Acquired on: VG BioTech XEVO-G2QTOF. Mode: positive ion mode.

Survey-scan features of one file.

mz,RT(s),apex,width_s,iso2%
97.970,12,8.7e1,4,-
141.961,12,4.1e1,4,-
97.970,22,4.2e1,6,-
97.969,27,3.5e1,2,-
97.968,40,4.2e1,7,-
86.096,112,8.1e1,3,-
151.074,124,4.3e2,3,-
163.038,129,8.1e2,3,-
145.027,130,1.4e2,1,-
164.053,130,4.2e1,2,-
135.042,134,8.0e1,5,-
181.048,135,8.3e1,2,-
157.077,139,5.8e1,6,-
202.108,145,4.3e1,2,-
117.034,161,1.4e2,5,-
448.129,170,9.2e1,6,-
449.122,170,3.5e1,5,-
447.117,170,6.7e2,8,-
448.106,172,9.8e1,5,-
129.055,172,5.6e1,5,-
709.214,180,1.3e2,4,-
117.033,184,5.4e2,3,-
355.098,184,4.6e2,4,-
89.037,184,1.7e2,5,-
163.038,184,1.1e4,5,2
145.029,184,1.3e3,4,-
146.029,184,1.2e2,6,-
135.043,185,9.5e2,4,-
356.108,185,1.4e2,3,-
207.138,207,4.3e2,3,-
119.086,207,1.2e2,4,-
107.084,207,6.8e1,4,-
189.129,208,1.9e2,2,-
149.096,208,1.8e2,2,-
123.080,209,2.5e2,3,-
135.115,209,8.7e1,3,-
121.099,209,8.2e1,3,-
95.086,209,2.7e2,4,-
648.213,230,1.2e3,4,-
649.213,233,1.7e3,4,-
288.057,245,2.6e3,3,-
651.217,270,2.4e1,7,-
648.214,272,5.8e2,3,-
122.024,273,1.0e2,5,-
122.029,287,1.2e2,1,-
648.211,291,2.0e3,3,-
510.193,291,1.4e2,3,-
122.026,292,1.9e2,3,-
527.195,303,2.6e2,3,-
527.171,304,7.4e1,2,-
509.177,304,3.0e2,4,-
591.153,317,1.1e3,6,-
475.164,317,2.0e2,2,-
511.204,317,6.3e1,4,-
493.187,318,4.9e2,5,-
592.161,319,2.9e2,7,-
451.170,319,1.8e2,2,-
475.176,319,2.2e2,3,-
466.198,320,5.4e1,4,-
625.166,330,3.3e2,4,-
499.201,332,1.0e2,5,-
483.200,351,1.8e3,6,-
484.201,353,3.2e2,4,-
510.176,396,1.0e2,5,-
509.173,396,1.9e2,4,-
527.188,397,5.7e2,3,6
509.181,397,5.1e2,4,-
509.199,399,6.6e1,2,-
149.022,447,2.8e2,3,-
1021.394,462,1.7e2,2,-
493.171,462,5.9e1,8,-
283.262,653,1.2e2,3,-
106.907,668,1.0e2,3,-
106.898,669,3.5e1,4,-
149.929,673,1.9e2,7,-
149.932,701,1.0e2,4,-
141.958,724,2.7e2,3,-
124.114,726,9.5e1,15,-
224.163,732,2.1e2,2,-
224.166,740,1.4e2,3,-
124.111,742,8.5e1,9,-
224.173,742,7.4e1,5,-
97.974,744,3.9e1,7,-
224.160,746,8.3e1,5,-
97.967,748,1.3e2,4,-
97.963,749,1.0e2,6,-
141.957,752,3.0e2,5,-
224.165,752,2.3e2,5,-
97.964,759,3.7e1,6,-
97.969,763,6.3e1,6,-
97.966,783,6.8e1,9,-
141.957,784,1.6e2,7,-
96.963,802,6.7e1,5,-
97.970,805,1.1e2,3,-
97.968,812,1.4e2,4,-
97.963,822,3.4e1,4,-
97.968,825,1.6e2,3,-
141.961,825,9.3e1,1,-
97.969,827,1.6e2,2,-
97.970,832,1.2e2,1,-
97.965,832,5.5e1,3,-
100.931,832,4.2e1,2,-
141.958,832,1.4e2,2,-
141.958,841,1.4e2,2,-
141.959,845,5.9e1,1,-
141.954,847,8.3e1,3,-
97.968,858,7.6e1,5,-
141.959,859,7.9e1,1,-
97.968,864,6.6e1,8,-
141.958,872,1.0e2,3,-
141.958,877,6.9e1,2,-
97.969,880,1.3e2,1,-
97.965,891,5.9e1,6,-
141.959,897,2.6e1,2,-
97.967,898,1.2e2,1,-
